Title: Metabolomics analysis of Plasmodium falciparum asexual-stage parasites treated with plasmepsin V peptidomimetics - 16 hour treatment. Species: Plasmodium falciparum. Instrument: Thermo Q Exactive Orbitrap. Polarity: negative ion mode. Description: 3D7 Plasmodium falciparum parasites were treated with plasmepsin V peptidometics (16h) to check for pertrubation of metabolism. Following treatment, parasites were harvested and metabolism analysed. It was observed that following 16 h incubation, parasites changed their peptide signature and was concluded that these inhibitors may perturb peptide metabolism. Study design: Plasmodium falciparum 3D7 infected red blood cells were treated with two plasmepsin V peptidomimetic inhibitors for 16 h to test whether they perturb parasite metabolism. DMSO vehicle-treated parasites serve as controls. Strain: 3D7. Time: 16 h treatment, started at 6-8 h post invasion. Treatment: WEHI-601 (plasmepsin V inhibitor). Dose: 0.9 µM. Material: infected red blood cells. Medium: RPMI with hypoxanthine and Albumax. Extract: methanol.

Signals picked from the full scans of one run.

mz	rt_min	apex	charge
838.562	3.66	5.3e6	1
673.483	3.66	3.3e6	-
760.517	3.66	3.0e6	1
465.305	3.66	3.0e6	1
885.553	3.66	2.9e6	1
90.061	3.66	2.4e6	-
393.769	3.66	2.1e6	2
863.568	3.66	2.0e6	1
861.552	3.66	1.3e6	-
403.753	3.66	1.2e6	2
697.483	3.66	1.1e6	1
90.173	3.66	1.1e6	-
860.543	3.66	1.0e6	-
90.058	3.66	6.8e5	-
758.502	3.66	6.8e5	1
379.753	3.66	6.4e5	2
675.493	3.66	5.8e5	-
725.511	3.66	5.6e5	-
87.619	3.66	5.5e5	-
772.527	3.66	4.9e5	-
92.840	3.66	4.8e5	-
797.531	3.66	4.6e5	1
719.468	3.66	4.2e5	1
786.532	3.68	5.4e6	1
699.499	3.68	1.7e6	1
723.500	3.68	1.4e6	-
806.500	3.68	1.3e6	1
824.548	3.68	6.9e5	1
791.546	3.68	6.1e5	-
346.222	3.68	4.6e5	-
911.567	3.68	4.5e5	1
339.200	3.70	5.6e6	1
784.515	3.70	1.7e6	1
774.541	3.70	1.4e6	-
392.761	3.70	1.3e6	2
672.470	3.70	1.2e6	-
783.505	3.70	8.5e5	-
883.537	3.70	6.3e5	-
419.279	3.70	5.7e5	-
696.472	3.70	5.3e5	-
702.518	3.70	4.3e5	-
390.746	3.70	4.0e5	-
647.467	3.70	3.7e5	-
674.487	3.71	1.4e6	-
265.148	3.71	1.1e6	-
763.509	3.71	8.2e5	-
862.557	3.71	6.2e5	-
894.508	3.71	3.8e5	-
985.752	3.71	3.7e5	-
325.185	3.73	9.2e6	1
391.753	3.73	4.4e5	-
777.523	3.73	4.3e5	-
311.169	3.74	9.4e6	1
713.476	3.74	7.9e5	-
297.153	3.77	2.9e6	1
283.317	3.77	5.2e5	-
297.280	3.77	4.0e5	-
309.280	3.77	3.7e5	-
764.522	3.79	2.0e6	-
311.296	3.79	1.8e6	-
283.264	3.80	9.3e7	1
277.218	3.80	1.3e6	-
618.585	3.80	6.8e5	-
303.234	3.80	6.1e5	-
537.508	3.80	5.1e5	-
305.249	3.80	4.2e5	-
281.249	3.82	2.0e7	1
279.233	3.82	1.1e7	1
762.512	3.82	1.1e6	-
776.560	3.82	8.7e5	1
269.249	3.83	3.2e6	1
748.529	3.83	1.7e6	1
241.217	3.83	1.4e6	-
746.512	3.83	5.7e5	-
248.080	3.83	5.3e5	-
255.233	3.85	8.6e7	1
646.615	3.85	2.8e6	1
750.548	3.85	2.1e6	1
766.540	3.85	1.7e6	1
644.600	3.85	1.5e6	1
253.218	3.85	1.3e6	1
765.526	3.85	9.1e5	-
743.545	3.85	5.8e5	-
283.297	3.85	5.7e5	-
312.299	3.85	5.5e5	-
738.509	3.86	2.7e6	-
740.524	3.86	1.6e6	1
536.505	3.86	1.2e6	-
329.249	3.86	4.9e5	-
866.559	3.86	4.0e5	-
714.512	3.88	1.4e6	1
722.516	3.88	1.1e6	-
842.558	3.88	9.5e5	1
267.233	3.88	5.2e5	-
227.202	3.89	3.3e6	1
736.489	3.89	6.3e5	-
795.564	3.89	4.6e5	-
818.558	3.91	3.6e6	-
904.555	3.91	5.7e5	-
297.244	3.91	5.2e5	-
295.228	3.91	3.8e5	-
716.526	3.92	3.5e6	-
792.548	3.92	5.5e5	-
845.577	3.92	4.8e5	-
199.170	3.94	6.3e6	1
293.176	3.94	1.6e6	1
848.604	3.94	9.9e5	1
778.579	3.94	5.6e5	-
277.181	3.94	4.4e5	-
846.589	3.95	1.6e6	1
742.541	3.95	1.2e6	-
820.573	3.97	4.7e6	1
868.573	3.97	4.7e5	1
718.532	3.97	4.2e5	-
819.561	3.98	1.8e6	-
794.558	3.98	1.1e6	-
870.588	3.98	4.4e5	-
717.529	4.02	1.6e6	-
844.574	4.02	1.1e6	-
744.555	4.02	7.3e5	-
902.540	4.02	4.6e5	-
544.267	4.03	4.1e5	-
171.139	4.05	4.1e5	-
336.327	4.06	1.2e6	1
257.176	4.06	5.0e5	-
522.284	4.06	3.9e5	1
193.100	4.08	2.7e6	-
213.150	4.08	4.4e5	-
761.548	4.09	3.7e5	-
873.674	4.11	8.8e5	-
125.097	4.11	4.6e5	-
253.145	4.11	4.3e5	1
157.124	4.14	1.2e6	1
205.160	4.17	1.3e6	-
874.678	4.17	4.7e5	-
735.531	4.17	4.4e5	-
763.566	4.21	2.1e6	-
226.181	4.32	3.7e5	-
208.062	4.35	4.0e6	1
582.342	4.35	1.2e6	1
764.570	4.35	6.5e5	-
478.294	4.37	1.1e6	1
164.072	4.37	5.0e5	1
224.093	4.38	1.6e6	1
284.114	4.38	5.7e5	1
242.176	4.40	2.7e6	1
584.357	4.40	2.6e6	1
557.330	4.40	8.6e5	-
500.278	4.40	7.8e5	-
391.285	4.41	7.0e5	1
580.326	4.41	5.0e5	-
476.278	4.43	3.8e5	1
277.018	4.43	3.7e5	1
556.326	4.45	3.1e6	-
143.108	4.46	1.0e6	1
640.309	4.46	3.9e5	-
452.280	4.48	8.8e5	1
313.120	4.49	3.6e6	1
335.101	4.49	3.8e5	1
255.114	4.51	1.5e6	1
331.130	4.51	9.3e5	1
268.083	4.51	5.4e5	-
171.103	4.52	6.6e5	1
713.476	4.60	1.2e6	1
178.051	4.62	6.4e6	1
677.499	4.62	3.0e6	1
739.500	4.62	2.7e6	1
237.125	4.62	7.7e5	1
487.306	4.63	6.1e6	1
134.061	4.63	1.5e6	1
240.088	4.63	1.2e6	-
254.103	4.63	9.2e5	-
407.281	4.63	5.8e5	1
115.076	4.63	4.7e5	-
535.311	4.63	3.8e5	1
495.293	4.63	3.7e5	-
451.329	4.65	2.6e7	1
513.329	4.65	1.5e7	1
238.072	4.65	2.4e6	1
473.311	4.65	1.0e6	1
233.103	4.65	9.3e5	-
391.151	4.65	9.2e5	1
528.267	4.65	9.1e5	1
185.106	4.65	6.4e5	-
298.190	4.65	5.8e5	-
210.077	4.65	5.0e5	-
317.114	4.65	4.8e5	-
306.076	4.65	3.9e5	-
180.066	4.65	3.8e5	-
225.161	4.66	1.0e7	1
371.219	4.66	9.5e5	1
356.904	4.68	9.5e5	-
144.965	4.68	6.7e5	-
250.940	4.68	4.3e5	-
145.984	4.72	6.4e5	-
165.019	4.72	4.5e5	-
187.007	4.74	4.4e5	-
190.944	4.75	4.5e5	-
267.114	4.75	3.7e5	1
164.035	4.80	3.6e5	-
100.986	4.82	1.1e7	-
189.943	4.82	8.1e5	-
228.956	4.82	4.5e5	-
166.958	4.85	6.7e6	-
188.939	4.86	2.9e7	-
246.943	4.93	5.0e5	-
335.900	4.94	5.2e5	-
295.907	4.97	6.0e5	-
122.968	4.99	1.7e7	-
312.914	4.99	5.2e6	-
96.988	4.99	4.9e5	-
228.932	5.02	2.5e7	1
334.896	5.02	1.1e7	-
400.868	5.02	1.0e7	1
484.850	5.02	1.2e6	-
546.823	5.02	8.3e5	1
294.904	5.04	1.4e7	-
378.886	5.04	1.5e6	-
506.832	5.05	2.3e6	-
314.900	5.07	4.0e5	-
462.869	5.10	3.7e5	-
162.960	5.15	6.5e6	-
440.861	5.15	2.9e6	-
268.924	5.15	2.1e6	-
272.922	5.16	2.3e6	-
353.049	5.18	5.6e5	-
440.888	5.32	6.6e5	-
230.936	5.35	4.1e5	-
100.986	5.48	1.0e7	-
348.388	5.53	3.8e5	-
367.882	5.65	2.4e6	-
96.988	5.77	4.1e5	-
930.692	5.86	9.1e5	-
115.001	5.89	4.9e5	-
347.886	5.94	3.2e6	-
138.056	5.97	5.1e5	1
612.798	6.05	2.2e6	-
771.745	6.25	3.9e5	-
559.815	6.44	5.3e5	1
579.812	6.52	5.4e5	-
718.762	6.54	8.2e5	-
1036.656	6.64	3.8e5	-
665.780	6.78	5.3e5	-
685.779	6.90	4.8e5	-
738.760	6.95	4.4e5	-
632.795	6.99	4.2e5	1
824.727	7.08	1.7e6	-
311.169	7.42	3.9e5	-
875.686	7.44	4.7e5	-
221.082	7.45	5.7e5	1
293.176	7.47	1.1e6	1
114.936	7.47	5.3e5	-
109.004	7.49	5.6e5	-
154.087	7.53	8.7e5	1
193.051	7.58	2.4e6	1
143.108	7.58	2.0e6	1
149.995	7.58	8.2e5	-
91.022	7.58	7.5e5	-
248.080	7.58	6.9e5	-
584.357	7.58	6.4e5	1
183.103	7.58	5.6e5	-
171.103	7.58	4.0e5	-
237.125	7.60	2.2e6	1
115.076	7.60	1.6e6	-
391.285	7.60	1.5e6	-
171.066	7.60	1.2e6	-
556.326	7.60	1.1e6	1
452.279	7.60	9.5e5	1
478.294	7.60	6.2e5	1
110.025	7.60	5.5e5	-
338.246	7.60	5.2e5	-
599.320	7.60	4.9e5	-
385.234	7.60	4.7e5	-
240.088	7.60	4.4e5	-
500.278	7.60	4.4e5	-
225.161	7.61	1.3e8	1
451.329	7.61	1.0e8	1
513.329	7.61	6.6e7	1
353.049	7.61	4.3e7	1
739.499	7.61	3.4e7	1
677.499	7.61	3.3e7	1
473.311	7.61	7.5e6	1
761.483	7.61	5.0e6	1
699.480	7.61	4.1e6	1
527.345	7.61	3.6e6	1
535.311	7.61	3.5e6	1
233.103	7.61	3.4e6	-
101.061	7.61	2.9e6	-
667.424	7.61	2.9e6	2
487.306	7.61	2.9e6	1
495.293	7.61	2.3e6	1
313.120	7.61	2.2e6	1
375.031	7.61	1.7e6	1
557.294	7.61	1.6e6	1
783.464	7.61	1.5e6	1
753.517	7.61	1.5e6	1
342.141	7.61	1.3e6	2
352.065	7.61	1.1e6	-
845.464	7.61	9.6e5	1
579.276	7.61	9.1e5	-
238.072	7.61	8.8e5	-
176.021	7.61	7.7e5	-
157.051	7.61	7.5e5	-
316.130	7.61	7.5e5	-
371.060	7.61	6.9e5	-
619.296	7.61	6.8e5	1
721.463	7.61	6.3e5	-
653.408	7.61	6.3e5	-
597.311	7.61	5.7e5	-
180.067	7.61	5.6e5	-
255.114	7.61	5.5e5	-
965.667	7.61	5.4e5	-
666.415	7.61	5.4e5	2
415.024	7.61	5.0e5	-
812.971	7.61	4.9e5	-
823.480	7.61	4.8e5	-
287.161	7.61	4.7e5	-
157.087	7.61	4.7e5	-
517.274	7.61	4.6e5	-
654.414	7.61	4.6e5	2
241.145	7.61	4.3e5	-
867.446	7.61	4.3e5	-
213.114	7.61	4.2e5	-
641.276	7.61	4.1e5	-
805.448	7.61	4.0e5	-
131.072	7.61	3.9e5	-
152.072	7.63	2.6e6	-
528.267	7.63	2.0e6	-
210.077	7.63	1.2e6	-
134.047	7.63	1.2e6	-
224.166	7.63	1.1e6	-
208.062	7.63	9.9e5	-
201.125	7.63	8.0e5	-
298.190	7.63	7.5e5	-
242.067	7.63	6.2e5	-
143.071	7.63	5.7e5	-
121.030	7.63	5.7e5	-
170.082	7.63	5.0e5	-
226.108	7.63	4.4e5	-
550.250	7.63	4.1e5	-
121.041	7.63	4.0e5	-
480.996	7.63	4.0e5	-
138.056	7.64	2.1e7	1
204.028	7.64	9.4e5	-
297.066	7.64	7.9e5	-
123.033	7.64	5.3e5	-
244.021	7.64	4.3e5	-
143.035	7.64	3.7e5	-
145.984	7.66	6.4e5	-
228.932	7.72	1.9e7	-
506.832	7.72	1.9e6	-
268.924	7.72	1.8e6	-
367.882	7.80	2.2e6	-
484.850	7.80	1.0e6	-
612.798	7.81	2.0e6	-
400.868	7.84	8.3e6	-
334.896	7.84	8.3e6	1
440.861	7.84	2.5e6	1
229.935	7.84	5.2e5	-
133.992	7.84	4.1e5	-
246.943	7.84	4.1e5	-
188.939	7.86	2.2e7	-
294.904	7.86	1.0e7	-
100.986	7.86	9.0e6	-
206.950	7.86	8.8e6	-
347.886	7.86	2.7e6	-
168.067	7.86	2.2e6	1
272.922	7.86	1.7e6	-
184.968	7.88	6.9e6	1
312.914	7.88	3.8e6	-
378.886	7.89	1.1e6	-
194.049	7.89	4.3e5	-
100.986	7.99	9.5e6	-
824.727	8.02	1.6e6	-
930.692	8.05	8.2e5	-
738.760	8.05	4.2e5	1
140.978	8.08	4.8e6	-
96.988	8.08	4.1e5	-
697.374	8.11	6.9e5	-
613.391	8.13	2.7e6	1
675.392	8.14	6.9e5	1
635.372	8.18	5.2e5	1
100.986	8.37	9.6e6	-
685.778	8.40	4.9e5	-
632.795	8.46	3.7e5	-
122.968	8.51	1.4e7	1
771.745	8.51	3.7e5	-
218.103	8.54	4.6e5	-
401.871	8.54	4.3e5	-
228.956	8.54	4.0e5	-
304.084	8.73	4.8e5	1
220.101	8.76	4.9e6	1
559.815	8.82	4.9e5	1
579.812	8.84	4.9e5	-
162.960	8.90	4.7e6	-
359.125	8.94	8.7e5	1
718.763	8.94	8.0e5	-
179.059	8.95	5.5e5	2
100.986	8.97	9.4e6	1
100.986	9.11	9.1e6	-
